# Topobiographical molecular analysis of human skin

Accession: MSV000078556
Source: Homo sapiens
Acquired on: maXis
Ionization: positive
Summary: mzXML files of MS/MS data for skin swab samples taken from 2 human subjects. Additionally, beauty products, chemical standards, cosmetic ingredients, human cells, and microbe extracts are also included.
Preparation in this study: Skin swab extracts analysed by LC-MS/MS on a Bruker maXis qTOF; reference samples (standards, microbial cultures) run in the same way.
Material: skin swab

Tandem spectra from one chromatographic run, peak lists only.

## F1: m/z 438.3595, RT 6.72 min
423.207 5
422.203 30
421.201 100
340.081 6
315.171 4
240.064 10
239.062 96
221.055 6
183.142 7
177.048 19
133.036 20

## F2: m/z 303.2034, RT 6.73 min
201.004 15
172.957 5
145.984 12
144.981 100
112.978 4
88.960 5

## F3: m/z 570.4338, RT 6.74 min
555.039 6
554.038 34
553.036 100
509.034 4
371.966 9
370.962 39
315.063 11
308.970 4
282.970 5
271.068 8
264.973 5
220.979 10
176.984 19
132.991 18

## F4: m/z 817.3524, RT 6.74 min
814.873 55
812.873 63
695.880 60
634.920 68
600.887 70
544.849 75
512.380 53
494.907 95
440.895 87
255.948 50
200.973 48
183.084 47
177.967 62
176.965 100
132.992 70
110.963 68
104.958 82
96.994 47

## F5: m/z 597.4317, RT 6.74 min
509.050 11
415.965 24
414.957 86
370.962 11
326.966 12
316.067 14
315.064 33
309.979 11
282.974 23
271.068 41
264.975 19
227.075 21
220.980 46
183.078 23
176.984 48
175.974 11
132.989 100
117.006 13

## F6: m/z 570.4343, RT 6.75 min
555.238 9
554.236 32
553.233 100
372.097 10
371.094 44
315.175 8
271.165 9
265.069 6
221.058 8
177.047 16
133.038 17

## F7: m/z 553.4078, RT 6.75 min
373.102 13
371.095 95
327.081 27
315.179 41
309.080 18
283.071 44
272.171 16
271.164 27
265.072 27
239.064 22
227.153 16
222.064 15
221.056 31
183.145 33
178.053 18
177.047 61
133.037 100
117.048 18

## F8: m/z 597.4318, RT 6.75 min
553.235 23
416.110 37
415.108 100
371.094 21
353.089 22
327.085 18
316.190 27
315.174 39
271.164 36
265.069 35
223.074 25
222.066 18
221.058 63
183.145 49
178.049 17
177.048 64
134.041 20
133.036 90

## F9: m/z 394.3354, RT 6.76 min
379.198 5
378.192 31
377.193 61
197.054 6
196.055 10
195.052 100
183.145 9
177.048 13
151.041 6
141.116 5
133.038 23

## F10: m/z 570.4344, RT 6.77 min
555.437 9
554.434 29
553.430 100
372.231 8
371.226 39
327.200 5
315.287 9
271.261 6
265.162 5
221.137 9
177.111 15
133.084 19

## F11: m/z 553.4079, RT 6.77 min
551.332 11
514.289 9
372.224 24
371.226 100
327.202 26
315.285 38
283.174 26
272.261 19
271.260 22
265.163 25
251.146 9
239.145 12
227.231 16
221.135 39
183.206 33
177.109 91
141.162 11
133.084 67

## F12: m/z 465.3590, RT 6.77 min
423.342 8
422.347 9
421.356 14
377.319 7
315.292 10
284.177 16
283.173 100
271.265 6
265.156 5
239.148 18
221.134 13
195.118 11
183.211 10
178.111 7
177.111 53
134.084 7
133.085 65
127.146 10

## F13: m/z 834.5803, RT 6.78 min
818.596 29
817.581 100
636.389 21
635.388 18
488.766 13
365.139 14
364.221 13
353.213 14
337.093 12
316.286 16
315.299 15
293.189 12
273.172 12
269.926 12
221.142 20
184.007 12
177.112 36
133.085 46

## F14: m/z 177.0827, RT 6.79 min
124.046 5
123.042 38
106.034 17
105.032 100

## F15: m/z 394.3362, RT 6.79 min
378.328 11
377.324 72
196.122 6
195.121 100
177.111 9
133.084 17

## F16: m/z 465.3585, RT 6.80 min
422.355 6
421.349 14
315.285 7
284.177 12
283.173 100
240.148 6
239.147 18
227.233 5
221.138 6
205.145 4
195.124 5
183.207 11
178.114 6
177.109 29
135.103 4
134.089 6
133.084 47
112.122 5

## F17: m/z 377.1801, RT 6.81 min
333.298 5
269.210 8
255.160 10
201.108 11
196.123 6
195.120 78
184.101 5
183.210 5
183.101 9
178.092 16
177.090 100
151.094 12
133.084 25
129.053 9
127.148 6
125.131 6
111.042 7
105.032 47

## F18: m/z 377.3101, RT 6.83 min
333.293 7
267.114 6
255.195 5
212.120 5
201.107 5
196.126 13
195.121 100
185.119 6
178.110 8
177.110 18
177.087 8
151.096 15
149.059 5
133.084 39
113.131 6
111.045 7
107.067 9
105.030 12

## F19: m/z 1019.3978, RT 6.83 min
523.217 12
522.215 28
521.212 100
177.089 9

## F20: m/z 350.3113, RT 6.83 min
334.305 5
333.297 24
152.098 9
151.095 100
133.085 12
127.146 5
113.130 5

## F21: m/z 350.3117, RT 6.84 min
348.102 7
335.308 5
333.297 44
291.170 5
289.274 6
265.896 6
219.117 5
197.126 6
183.208 11
152.098 19
151.095 100
141.164 11
133.083 20
129.972 5
127.144 12
113.130 6
100.075 6
99.113 6

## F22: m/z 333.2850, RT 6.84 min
331.198 9
293.114 9
288.692 9
264.960 8
241.056 8
183.207 8
177.093 9
174.998 9
151.096 56
150.058 27
149.058 100
149.018 8
133.084 12
111.114 15
108.071 9
105.031 19
91.078 8
90.062 9

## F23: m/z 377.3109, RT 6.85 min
341.267 11
333.299 7
299.036 7
237.152 7
229.108 7
197.120 7
196.128 10
195.120 100
191.178 8
183.212 7
183.101 7
177.091 7
151.096 16
148.974 7
133.084 33
127.148 8
107.068 8
105.031 20

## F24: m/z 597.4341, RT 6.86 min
416.256 27
415.250 95
413.375 15
371.217 15
315.286 27
283.173 16
271.260 23
265.164 21
222.138 17
221.137 27
183.206 20
178.113 16
177.110 48
175.093 19
161.119 22
134.085 31
133.084 100
113.130 14

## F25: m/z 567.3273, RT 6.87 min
554.431 14
553.428 100
372.231 4
371.224 33
315.288 9
271.259 11
265.161 5
221.137 4
177.110 11
133.084 9

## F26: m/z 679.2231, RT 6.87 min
366.137 22
365.135 100
338.104 11
337.102 36
333.300 4
163.074 5

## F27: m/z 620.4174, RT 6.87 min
617.484 100
617.278 43
512.419 36
476.266 40
381.256 43
369.124 36
368.147 33
321.105 39
311.253 37
309.159 34
255.093 31
233.808 37
227.123 59
163.073 59
162.985 37
144.075 37
119.083 37
105.031 46

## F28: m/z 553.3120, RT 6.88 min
515.353 17
509.394 17
426.087 17
372.234 21
371.224 100
338.105 20
337.105 19
328.200 19
327.200 29
315.284 18
271.264 32
265.160 38
251.114 17
227.233 26
221.137 60
183.210 64
177.111 93
133.085 78

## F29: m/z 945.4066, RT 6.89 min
941.499 41
824.399 28
799.379 23
745.338 45
641.993 27
623.298 36
599.285 34
569.260 34
545.234 30
423.193 24
401.216 42
378.196 28
202.113 27
201.110 41
183.099 29
178.096 27
177.091 100
105.031 32

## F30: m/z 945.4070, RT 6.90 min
942.490 82
791.785 44
778.411 49
769.354 61
599.283 58
546.240 51
545.236 54
423.198 56
401.213 80
369.148 51
365.140 42
265.165 42
201.111 59
185.788 44
178.093 45
177.091 100
129.053 55
117.072 44
